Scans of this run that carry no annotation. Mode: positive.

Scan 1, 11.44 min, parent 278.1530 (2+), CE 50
61.0107	25
63.8376	8
67.7242	8
70.0651	24
84.0807	100
100.0863	8
104.0529	34
129.1023	28
130.0867	32
147.1130	23
228.3780	11
228.3982	37
228.4302	87
548.6782	8

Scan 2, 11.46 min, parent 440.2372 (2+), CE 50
127.0865	62
136.0759	100
143.0813	23
148.5351	10
155.0817	17
161.8614	11
171.0766	18
228.4242	71
259.0923	15
265.1208	10
381.1288	10
674.5630	10
725.3958	45

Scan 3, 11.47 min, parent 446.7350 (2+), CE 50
129.1043	12
173.0177	8
228.3952	16
228.4254	100
481.6539	9
554.3146	10
773.6082	10

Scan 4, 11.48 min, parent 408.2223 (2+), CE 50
86.0602	46
95.1597	18
121.9461	13
186.2442	12
228.4185	100
254.3308	13
427.2801	19
524.0963	14
585.3554	15
637.0070	14
803.4673	13

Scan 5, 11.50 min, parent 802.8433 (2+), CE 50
155.0812	16
165.1027	21
171.0764	25
192.2312	12
228.3219	12
228.3589	16
228.3720	20
228.4185	100
228.4743	17
228.5256	13
379.1584	15
436.1832	15
621.6982	12
1479.7014	15

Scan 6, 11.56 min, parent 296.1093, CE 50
54.9148	3
58.0653	3
61.0121	3
84.0807	100
107.9783	3
129.1027	5
234.8761	3

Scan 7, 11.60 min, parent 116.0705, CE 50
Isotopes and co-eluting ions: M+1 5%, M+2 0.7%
70.0651	100
116.0706	18

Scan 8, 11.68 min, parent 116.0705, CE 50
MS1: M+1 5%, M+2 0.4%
70.0651	100
116.0705	20

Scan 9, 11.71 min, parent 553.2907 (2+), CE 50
117.3125	14
127.0870	25
129.1030	35
158.0923	15
167.9475	13
174.7014	13
214.6657	15
228.4116	100
524.1363	14
667.3535	32
821.4297	41

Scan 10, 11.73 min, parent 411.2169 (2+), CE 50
86.0602	26
112.7852	10
127.0867	100
143.0825	12
155.0820	21
171.0772	18
196.7563	10
228.4123	45
252.5258	10
323.2246	11
466.0302	11
667.3502	91
668.3485	15

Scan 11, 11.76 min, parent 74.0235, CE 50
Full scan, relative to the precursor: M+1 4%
40.0792	2
46.0287	4
56.0494	76
57.0334	33
63.4641	2
74.0235	100

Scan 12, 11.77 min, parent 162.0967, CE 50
86.0661	3
87.0738	16
98.0611	8
100.0769	7
115.0879	100
162.0963	7

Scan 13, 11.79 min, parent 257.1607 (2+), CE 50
56.8266	8
70.0650	100
84.0807	30
86.0965	15
94.9573	8
98.0601	35
98.0964	92
110.0714	10
139.0868	9
183.6254	8
212.4534	8
228.4244	99
303.6487	8
477.9445	7

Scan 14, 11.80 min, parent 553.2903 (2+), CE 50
128.6724	10
129.1026	28
171.0754	9
228.4171	100
230.1679	11
296.6313	10
300.3592	10
649.1676	10
667.3542	19
764.4125	23
821.4298	24
953.4850	10
1057.8914	11

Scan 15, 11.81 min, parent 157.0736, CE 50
83.0557	2
83.0608	6
84.0574	2
84.0634	13
93.0445	3
94.0480	9
95.0603	3
96.0636	8
110.0711	27
111.0750	100

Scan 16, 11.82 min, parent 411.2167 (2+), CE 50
86.0599	21
127.0865	100
143.0820	10
155.0811	27
171.0769	15
228.4226	10
249.1444	6
255.1434	9
334.1843	5
554.3004	8
642.7260	5
650.3344	7
667.3503	75
668.3564	13

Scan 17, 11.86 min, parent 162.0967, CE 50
86.0660	4
87.0737	14
98.0614	8
100.0771	8
115.0880	100
162.0968	8

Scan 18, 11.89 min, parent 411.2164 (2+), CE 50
86.0599	22
123.0896	6
127.0865	100
143.0820	13
155.0813	33
171.0765	18
228.4019	7
228.4311	10
249.1440	6
255.1446	8
396.1855	7
554.3047	7
667.3521	74
668.3549	13

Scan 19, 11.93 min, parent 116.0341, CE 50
70.0650	100

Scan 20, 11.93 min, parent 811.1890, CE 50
96.7561	22
132.5201	21
155.4368	19
228.4102	100
257.2833	19

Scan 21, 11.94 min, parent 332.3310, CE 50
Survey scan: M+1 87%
58.0650	48
60.0715	5
70.0655	6
72.0809	7
79.0728	4
84.0809	11
91.0541	100
129.1024	5
240.2680	28
275.9005	4
332.3311	43

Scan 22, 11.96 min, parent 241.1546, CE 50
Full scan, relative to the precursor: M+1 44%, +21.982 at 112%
70.0652	62
72.0808	100
82.0653	89
86.0965	52
113.9227	24
144.1677	23
195.1497	43
241.1539	41

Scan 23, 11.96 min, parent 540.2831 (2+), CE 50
133.4829	14
141.9411	15
185.0231	15
228.3661	15
228.4169	100
228.4726	16
808.9094	16

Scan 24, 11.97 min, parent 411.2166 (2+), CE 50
86.0599	23
96.7780	5
127.0865	100
143.0824	6
155.0810	24
171.0765	16
228.4223	8
255.1460	8
411.2203	6
554.3082	10
632.5338	5
650.3247	7
667.3508	77
668.3533	10

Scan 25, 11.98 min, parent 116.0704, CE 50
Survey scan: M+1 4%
70.0650	100
116.0705	21

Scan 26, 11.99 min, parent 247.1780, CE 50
56.0494	3
84.0807	100
85.0840	72
129.1021	4
130.1059	4
147.1127	3
148.1165	3
230.1577	5

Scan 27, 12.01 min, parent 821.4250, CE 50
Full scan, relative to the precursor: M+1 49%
86.0600	11
127.0870	31
155.0814	8
171.0764	10
174.8203	9
493.2391	9
694.9094	8
804.4069	22
821.4226	100

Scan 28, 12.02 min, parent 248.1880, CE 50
56.0494	4
72.0807	2
84.0807	100
85.0839	45
86.0872	14
101.1072	2
129.1025	3
231.1596	4
248.1859	2

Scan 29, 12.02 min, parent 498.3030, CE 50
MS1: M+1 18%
66.9631	70
70.0649	100
80.8813	63
175.1713	63
203.1343	70
473.0674	59
485.8683	58
491.3365	57

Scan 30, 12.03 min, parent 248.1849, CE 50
56.0493	4
72.0807	3
84.0807	100
85.0840	47
86.0810	2
86.0872	13
129.1022	3
231.1597	4

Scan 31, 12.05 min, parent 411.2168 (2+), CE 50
86.0599	22
127.0867	100
145.5762	9
155.0814	17
171.0775	17
228.4091	91
228.4395	14
329.1877	9
452.1963	10
627.4327	9
667.3519	70
668.3551	20
788.6740	9

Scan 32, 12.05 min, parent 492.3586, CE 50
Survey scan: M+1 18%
70.0650	100
72.0806	96
84.0808	79
130.8250	77
265.2095	71

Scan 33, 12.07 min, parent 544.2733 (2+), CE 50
128.0201	11
131.1463	12
228.4102	100
228.4405	17
359.3268	13
689.0500	13

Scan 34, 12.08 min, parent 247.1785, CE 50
56.0494	4
72.0808	2
84.0807	100
85.0839	68
129.1022	3
130.1059	4
131.0893	2
147.1129	3
148.1167	3
230.1583	6

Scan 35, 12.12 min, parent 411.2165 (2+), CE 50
93.7450	37
94.0369	31
127.0871	95
155.0811	39
183.5806	34
192.7044	33
216.4576	31
228.4048	100
228.4357	60
256.4628	27
667.3541	96

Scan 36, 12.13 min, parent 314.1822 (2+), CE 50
70.0650	87
73.5368	38
84.0810	62
86.0966	100
139.0869	60
167.0814	47
197.1041	63
209.0910	38
228.4055	46
228.4287	64
275.6398	43
402.2484	60
448.6137	42
501.5728	39

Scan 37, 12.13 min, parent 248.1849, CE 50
51.9167	4
52.9417	5
80.0483	4
84.0806	100
85.0840	48
86.0815	4
86.0876	14
129.1032	4
231.1609	5

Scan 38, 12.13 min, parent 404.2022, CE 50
57.0042	26
70.0914	26
72.0808	58
84.0809	100
129.1009	34
353.0271	28

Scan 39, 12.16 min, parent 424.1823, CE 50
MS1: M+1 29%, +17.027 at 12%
70.0651	30
84.0807	31
110.0715	100
292.1762	75
399.6694	29

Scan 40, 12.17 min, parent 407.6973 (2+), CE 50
94.5470	32
113.2602	34
113.2771	24
129.1022	33
173.7756	29
228.4127	100

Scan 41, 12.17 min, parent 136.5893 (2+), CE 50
51.0461	3
60.0556	10
70.0650	100
71.0684	5
82.6375	4
91.0545	10
116.0704	4
119.0486	4
158.0933	5
175.1193	14
192.0565	4
228.3922	6
228.4176	72
264.4775	5

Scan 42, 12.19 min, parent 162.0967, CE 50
52.0014	4
86.0661	6
87.0740	14
98.0615	10
100.0773	10
115.0880	100
150.0542	4
162.0968	9

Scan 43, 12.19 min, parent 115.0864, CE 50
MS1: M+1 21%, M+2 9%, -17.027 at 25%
70.0650	100
87.0738	7
90.9119	2
115.0868	16

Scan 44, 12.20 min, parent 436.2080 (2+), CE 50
127.0865	100
153.1021	15
155.0817	47
228.3980	17
228.4283	72
236.8296	14
237.0906	14
238.1187	14
312.1668	16
395.7000	15
513.2764	26
570.3032	76
571.2975	16
653.3400	43

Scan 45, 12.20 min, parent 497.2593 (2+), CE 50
108.5369	26
143.0822	34
228.4043	100
228.4352	68
259.0573	31
301.1866	32
475.2600	30
678.3734	32
706.3666	31

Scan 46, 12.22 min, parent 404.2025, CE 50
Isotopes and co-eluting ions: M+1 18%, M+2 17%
70.0651	56
71.0856	38
72.0809	80
84.0806	100
86.0962	58
89.0996	42

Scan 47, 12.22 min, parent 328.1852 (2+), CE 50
70.0651	100
72.0807	50
73.1809	11
84.0445	36
112.0870	13
115.0865	15
181.0985	11
209.0929	10
228.4018	59
228.4338	54
328.1839	10
342.1927	13
388.2319	21
464.2350	13

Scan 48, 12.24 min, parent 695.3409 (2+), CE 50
187.1084	20
197.1030	16
228.4178	100
454.2294	12
936.4529	18

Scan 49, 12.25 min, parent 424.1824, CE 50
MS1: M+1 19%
84.0810	56
110.0717	100
133.0491	39
136.0596	33
184.9153	35
249.1356	57
273.7897	36
292.1783	44

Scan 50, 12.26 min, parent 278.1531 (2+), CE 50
61.0104	7
70.0652	13
84.0807	60
96.3931	5
104.0530	19
116.6439	6
125.3701	6
129.1018	11
130.0862	12
140.1197	6
147.1130	15
147.5613	5
210.8672	6
228.4176	100

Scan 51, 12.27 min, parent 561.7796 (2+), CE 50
175.3109	16
175.9948	15
228.4289	100
256.0256	17
407.4408	16
441.4940	15
926.6216	18

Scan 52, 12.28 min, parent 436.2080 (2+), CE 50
94.3465	14
127.0865	100
155.0808	21
181.0973	19
228.3967	23
228.4282	78
255.1456	20
312.1656	17
318.3885	13
329.1881	13
513.2737	34
570.3029	79
653.3377	35
717.3253	22

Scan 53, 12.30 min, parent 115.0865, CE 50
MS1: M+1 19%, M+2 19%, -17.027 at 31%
44.0495	4
70.0650	100
97.0761	6
103.9827	3
115.0869	11

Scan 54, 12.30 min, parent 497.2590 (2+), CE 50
120.6342	22
175.6771	25
228.4016	100
228.4339	96
253.6213	25
306.2308	24

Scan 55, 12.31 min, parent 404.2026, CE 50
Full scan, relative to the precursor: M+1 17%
52.0664	46
72.0808	60
84.0810	100
129.1024	54
349.0450	38
385.0085	42

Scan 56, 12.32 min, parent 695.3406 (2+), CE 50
155.0816	34
171.0772	80
187.1085	100
197.1027	79
228.4097	72
268.1299	42
300.1231	52
454.2304	59
485.2616	30
513.2335	31
721.3561	39
737.4419	26
908.4587	45
936.4509	64

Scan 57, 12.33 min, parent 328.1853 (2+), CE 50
70.0650	45
72.0811	15
82.5141	13
84.4722	17
94.2769	13
100.1154	13
187.4436	14
228.4103	100
263.3032	16
429.6973	13

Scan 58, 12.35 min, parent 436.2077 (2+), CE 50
110.0318	27
127.0865	74
228.4258	100
421.5583	31
513.2794	30
570.3021	57
653.3393	37

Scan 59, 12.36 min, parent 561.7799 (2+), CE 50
123.5783	34
129.1024	71
137.7006	40
187.1078	91
212.0775	37
224.7185	35
225.0076	46
228.3990	70
228.4275	100
327.1744	37
669.3340	59
908.4705	51
1029.4396	45

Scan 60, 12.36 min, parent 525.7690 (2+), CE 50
127.0870	56
143.0815	30
171.0774	38
203.4664	28
211.2509	34
217.8713	30
228.4096	100
338.7444	31
896.4507	39
916.5967	34

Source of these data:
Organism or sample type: Escherichia coli
Mass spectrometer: Thermo Orbitrap Exploris 240
Strain: clinical isolate
Material: culture supernatant
Time: 4 h
Dose: 4x MIC
Data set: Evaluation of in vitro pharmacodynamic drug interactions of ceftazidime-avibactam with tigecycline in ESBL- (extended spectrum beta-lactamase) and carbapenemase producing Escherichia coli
